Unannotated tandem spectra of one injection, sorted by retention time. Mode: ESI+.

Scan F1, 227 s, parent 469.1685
mz,intensity
83.0112,1
113.0212,1
127.0389,1
148.1121,34
185.0416,2
201.0369,2
203.0522,1
232.0705,9
233.0784,1
259.0787,5
275.0881,1
307.1172,1
307.2018,16
438.1494,5
439.1573,3
469.1684,100

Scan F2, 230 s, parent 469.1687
mz,intensity
85.0291,1
95.0108,1
113.0210,1
148.1121,63
185.0417,2
199.1827,1
201.0376,1
203.0526,2
232.0707,7
233.0784,1
259.0789,4
275.0896,1
307.1155,2
307.2016,31
423.3636,1
438.1512,5
439.1557,3
451.2468,1
469.1682,100

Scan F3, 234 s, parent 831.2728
mz,intensity
74.8875,2
79.0683,2
239.0364,3
281.0469,17
299.0577,41
323.0573,4
341.0689,4
377.0647,2
413.0842,3
431.6548,2
442.0933,4
443.0998,100
643.5737,2
719.7310,2
747.7625,5

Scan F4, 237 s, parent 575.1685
mz,intensity
56.9822,4
82.9397,4
159.9069,4
175.1481,7
189.1275,7
248.9917,13
267.0023,12
268.1912,10
287.0566,8
296.1941,4
305.1060,25
309.0128,15
323.1170,59
335.2345,8
340.8396,4
341.1293,14
365.1269,31
369.0330,11
395.1026,15
413.1195,70
413.2424,40
425.1483,100
443.1607,15
575.1702,67

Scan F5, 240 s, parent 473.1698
mz,intensity
115.1219,1
129.8421,1
158.9960,2
171.8947,1
219.0175,4
227.0599,1
237.0279,4
265.1109,7
283.1218,49
301.1323,33
307.1214,7
311.0518,2
311.1477,2
311.1825,2
325.1322,6
335.2129,2
335.2465,3
361.1324,2
361.2988,2
367.1429,4
381.7599,2
409.1537,9
427.1645,100
445.1760,4
458.4760,2
473.1706,46

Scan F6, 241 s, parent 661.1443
mz,intensity
82.9377,2
123.0440,1
151.9263,1
153.0192,1
165.8609,1
202.0874,1
219.0182,12
221.0501,2
237.0276,12
248.2074,1
263.0593,2
275.0594,2
277.0755,2
305.0696,3
307.0866,2
310.0379,2
335.1598,2
335.1927,2
365.0908,100
392.3158,2
425.1143,2
494.2156,2
508.6081,1
529.1387,18

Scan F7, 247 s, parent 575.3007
mz,intensity
78.9856,1
175.1475,6
176.2178,2
187.1224,4
204.0658,3
232.7797,2
268.1927,2
335.2059,3
335.2404,4
413.1211,62
413.2438,21
498.8100,2
557.2935,5
575.2995,100

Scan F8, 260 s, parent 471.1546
mz,intensity
69.0465,3
98.0370,3
141.9038,3
151.0754,16
158.9962,7
177.0068,4
205.0021,7
209.9236,3
263.0953,5
265.0226,11
281.1064,15
305.1060,98
309.1307,15
309.1649,7
323.1166,27
365.1284,6
425.1487,100
427.8091,4
443.1577,8

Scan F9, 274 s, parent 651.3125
mz,intensity
58.9858,3
59.9825,3
103.0174,3
132.9193,3
146.0601,4
204.0656,5
241.8497,3
334.1817,7
334.2264,4
369.0241,4
391.9473,4
397.2119,10
414.2288,8
416.2430,14
426.2242,4
454.2205,21
471.2478,31
472.2335,78
489.2599,100
587.0507,4
591.6249,4
610.2087,5
651.3122,9

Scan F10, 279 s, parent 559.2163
mz,intensity
118.1268,1
159.9212,1
177.0550,1
379.2477,1
397.1454,2
397.2564,3
452.7326,1
529.3026,1
541.2974,15
553.6425,1
559.2147,100

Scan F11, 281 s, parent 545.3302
mz,intensity
59.9585,1
60.9187,1
61.9694,1
203.0529,3
332.3762,1
365.2660,15
373.3604,1
415.2834,1
545.3295,100

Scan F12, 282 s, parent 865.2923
mz,intensity
120.8504,6
123.0442,38
127.0392,30
135.0441,40
139.0390,100
151.0389,51
155.0335,32
163.0389,21
179.0341,24
210.8264,7
235.1322,11
247.0603,25
253.1425,11
261.0734,10
271.0593,21
273.0750,34
275.0554,14
277.0697,14
287.0554,64
289.0701,73
305.0655,26
335.2746,20
407.0756,9
409.0937,13
425.0843,9
746.4114,9

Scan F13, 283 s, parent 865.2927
mz,intensity
123.0442,36
127.0393,29
135.0441,6
139.0391,63
151.0391,51
155.0339,40
179.0340,44
197.0525,4
217.1232,4
235.1333,10
247.0607,6
253.1417,8
263.0552,14
271.0598,8
273.0757,49
275.0544,8
277.0707,17
287.0550,100
289.0701,5
299.0564,20
305.0657,48
317.0661,9
340.9516,5
399.8761,5
409.0909,6
425.0878,14
653.0082,6

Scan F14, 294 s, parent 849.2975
mz,intensity
123.0441,30
127.0389,19
135.0441,59
139.0390,100
151.0390,39
163.0388,26
179.0336,5
235.1318,7
247.0603,25
257.0444,4
259.0607,13
261.0758,17
271.0605,39
273.0748,25
275.0555,7
283.0603,7
287.0552,13
289.0704,66
299.0543,5
301.0692,10
409.0905,12
543.1837,5
564.5229,5
650.4219,5
674.1539,5
682.2618,5

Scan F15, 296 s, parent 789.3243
mz,intensity
82.9306,4
95.8960,5
133.9308,4
153.0547,6
161.0594,5
320.7622,5
327.1227,18
335.2610,5
335.2970,15
335.3560,6
359.1487,100
370.9876,6
371.1516,7
381.1454,5
670.5427,6

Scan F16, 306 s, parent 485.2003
mz,intensity
82.9308,4
99.0808,6
112.8400,3
117.9585,3
173.1539,6
174.1572,5
287.6829,3
317.0841,38
317.1152,5
335.2769,7
335.3156,6
335.3770,3
354.0379,3
411.1617,32
485.1932,100

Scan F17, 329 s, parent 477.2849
mz,intensity
67.0550,8
81.0341,20
81.0705,11
83.0861,11
91.0547,8
93.0704,9
95.0497,12
97.1015,12
107.0496,11
107.0858,12
109.1014,8
125.0964,19
133.1009,11
147.1171,12
163.1112,8
171.1018,11
175.1120,15
189.1119,28
193.1220,43
211.1330,12
215.1434,11
227.1282,18
233.1526,21
267.1590,40
273.1499,23
335.3742,15
339.2325,14
349.2158,19
357.2437,11
367.2264,57
385.2372,100
403.2477,27
433.2568,11
441.2620,10
459.2743,92
477.2916,73

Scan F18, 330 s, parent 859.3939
mz,intensity
82.0021,5
335.3436,7
335.3800,18
511.0791,6
631.2580,23
859.3932,100

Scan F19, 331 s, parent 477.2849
mz,intensity
67.0549,7
81.0341,12
81.0704,8
83.0860,9
93.0705,9
95.0496,7
97.1015,12
107.0857,7
119.0858,6
121.0651,9
125.0964,22
133.1013,7
147.1168,10
153.0909,8
157.1012,7
163.1120,6
171.1014,7
175.1120,11
189.1122,29
193.1225,33
211.1324,9
215.1432,7
227.1267,16
231.1373,6
233.1539,21
267.1591,33
273.1481,19
339.2318,12
349.2167,19
357.2420,19
367.2267,61
385.2371,100
403.2477,35
433.2574,11
441.2671,9
459.2741,96

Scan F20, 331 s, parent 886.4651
mz,intensity
193.1224,19
211.1333,7
267.1592,100
267.1864,4
285.1697,13
367.2261,14
385.2375,13
423.4341,6
433.2578,18
436.1495,7
441.2623,6
459.2736,77
477.2850,45
683.9082,6
747.7548,12

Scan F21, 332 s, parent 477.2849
mz,intensity
67.0549,7
79.0547,6
81.0341,8
81.0704,11
83.0860,11
93.0706,8
95.0497,7
97.1016,10
107.0501,5
107.0860,9
109.1015,5
125.0962,26
131.0856,8
133.1013,7
135.1173,5
147.1169,8
153.0916,6
189.1122,20
193.1222,28
199.1117,6
211.1322,7
227.1274,19
233.1530,19
241.1433,6
267.1589,19
273.1490,21
339.2327,13
349.2165,21
357.2449,17
367.2264,54
385.1876,5
385.2372,100
403.2476,27
433.2614,6
459.2742,62
477.2900,60

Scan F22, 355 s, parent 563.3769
mz,intensity
177.0883,93
193.1199,12
207.0990,100
223.1300,54
253.1407,80
283.1526,27
300.2241,5
329.1949,34
341.3237,6
369.2242,9

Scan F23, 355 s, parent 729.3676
mz,intensity
82.9510,5
335.4100,13
386.1494,6
432.9424,5
451.7604,5
469.2033,14
501.2315,14
577.5350,5
600.1957,6
656.1532,6
729.3654,100

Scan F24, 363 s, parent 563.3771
mz,intensity
65.9564,3
82.9563,3
94.0619,3
177.0883,100
193.1203,13
207.0988,95
223.1303,43
238.0667,4
253.1409,66
283.1514,22
299.1831,5
320.1793,3
329.1944,16
335.3737,7
335.4143,13
369.2241,6
503.2305,4
546.1917,5

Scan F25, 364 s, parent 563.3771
mz,intensity
82.9391,3
116.9794,3
131.1070,3
171.8271,3
177.0884,96
193.1190,15
207.0988,100
214.0538,3
223.1302,45
229.2642,4
251.1245,3
253.1406,69
283.1511,24
299.1825,7
329.1926,22
335.3915,8
340.7775,4
369.2240,7
400.9544,4

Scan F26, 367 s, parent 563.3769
mz,intensity
59.0500,2
103.8728,3
131.1070,5
132.8751,2
148.0434,3
177.0882,100
193.1190,16
207.0989,100
223.1299,58
253.1408,71
283.1515,24
299.1819,5
329.1928,23
369.2229,6
398.0341,3
438.8987,3
512.6591,3
546.1910,3

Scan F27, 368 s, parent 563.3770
mz,intensity
81.9521,3
147.0840,3
177.0884,100
185.0515,3
193.1190,14
207.0991,97
223.1301,53
251.1236,3
253.1411,67
271.7438,3
283.1514,24
299.1844,6
329.1922,24
335.3937,6
369.2242,5
428.9481,3
519.8108,3

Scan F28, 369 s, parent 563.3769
mz,intensity
82.9454,2
131.1068,4
177.0883,100
178.7873,3
193.1196,9
207.0989,100
223.1302,49
223.1519,2
240.8221,3
251.1251,4
253.1407,76
283.1511,24
294.8734,3
299.1816,6
329.1939,19
335.3257,8
335.3638,5
337.2051,3
369.2256,5
474.2669,3

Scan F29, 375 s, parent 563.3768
mz,intensity
64.8858,2
73.8883,2
85.9008,2
131.1071,4
177.0883,100
193.1193,12
207.0990,97
223.1301,51
251.1253,3
253.1405,68
283.1518,24
299.1831,6
329.1932,19
369.1194,3
369.2250,4
399.2110,2

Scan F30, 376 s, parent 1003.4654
mz,intensity
82.9355,6
146.0599,6
193.7986,4
260.1884,6
335.4127,19
353.7163,5
476.3022,8
490.3186,5
554.2914,6
633.3533,6
661.3506,11
679.3578,100
691.3656,5
703.3593,6
746.4184,7
895.0699,5
920.1967,5

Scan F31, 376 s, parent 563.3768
mz,intensity
59.0500,3
131.1069,4
134.8274,2
137.9442,2
177.0883,97
193.1193,11
207.0989,100
223.1302,48
251.1235,4
253.1408,70
283.1514,21
299.1848,5
329.1923,13
335.3951,9
369.2242,3

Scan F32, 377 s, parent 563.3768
mz,intensity
59.0500,2
115.0866,2
131.1074,6
136.8276,2
141.0749,2
177.0884,100
193.1192,13
194.9964,2
207.0989,97
223.1302,54
251.1266,3
253.1407,81
283.1505,23
299.1831,4
301.1584,2
329.1932,18
335.3697,3
335.4084,7
369.2235,5
424.3987,2
442.5330,2
554.1171,2

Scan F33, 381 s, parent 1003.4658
mz,intensity
108.9598,4
142.0076,4
146.0602,5
204.0665,7
324.2236,6
335.3949,16
476.3008,12
633.3524,8
661.3493,11
679.3574,100
746.3702,6
805.4073,6

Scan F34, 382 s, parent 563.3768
mz,intensity
59.0499,3
74.9864,2
87.9454,2
102.9105,2
131.1065,3
177.0883,90
193.1199,12
207.0989,100
223.1298,47
237.2096,3
253.1148,5
253.1405,73
283.1511,22
299.1843,4
329.0488,3
329.1931,12
335.4047,9
369.2246,4
389.3350,2
502.1339,2

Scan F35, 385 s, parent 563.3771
mz,intensity
59.0499,2
67.0822,2
121.8511,3
131.0689,2
131.1067,4
133.1595,3
155.9225,2
159.1732,3
177.0884,95
193.1199,8
199.8882,2
207.0990,100
223.1301,47
253.1406,65
283.1515,23
299.1833,4
329.1929,11
335.3858,10
369.2230,8
424.3469,3

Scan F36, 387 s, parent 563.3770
mz,intensity
82.9359,3
114.9240,3
131.1073,4
157.8502,3
177.0884,96
182.0884,3
193.1197,12
207.0989,100
223.1301,55
223.1507,6
253.1405,65
283.1506,24
299.1818,6
329.1960,16
335.3733,7
335.4137,7
337.1993,3
392.4200,4
484.8175,4
554.0284,6

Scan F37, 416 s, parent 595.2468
mz,intensity
73.0076,21
132.0448,24
226.0218,21
234.2902,24
281.2307,21
335.4174,58
399.3042,26
595.2460,100

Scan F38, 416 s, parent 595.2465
mz,intensity
82.9446,35
85.9831,30
90.9319,32
108.1283,31
147.9302,29
211.7585,28
280.1729,35
335.3861,40
390.4032,34
519.4885,34
559.8154,39
595.2469,100

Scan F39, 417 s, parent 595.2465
mz,intensity
96.0311,24
106.0494,22
164.9124,25
335.3824,46
373.8338,24
595.2434,100

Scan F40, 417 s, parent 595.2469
mz,intensity
69.0110,26
82.9404,46
147.0987,38
306.7032,36
335.4026,100
595.2467,83

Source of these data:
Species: Cercis canadensis
Instrument: Orbitrap Fusion
Sample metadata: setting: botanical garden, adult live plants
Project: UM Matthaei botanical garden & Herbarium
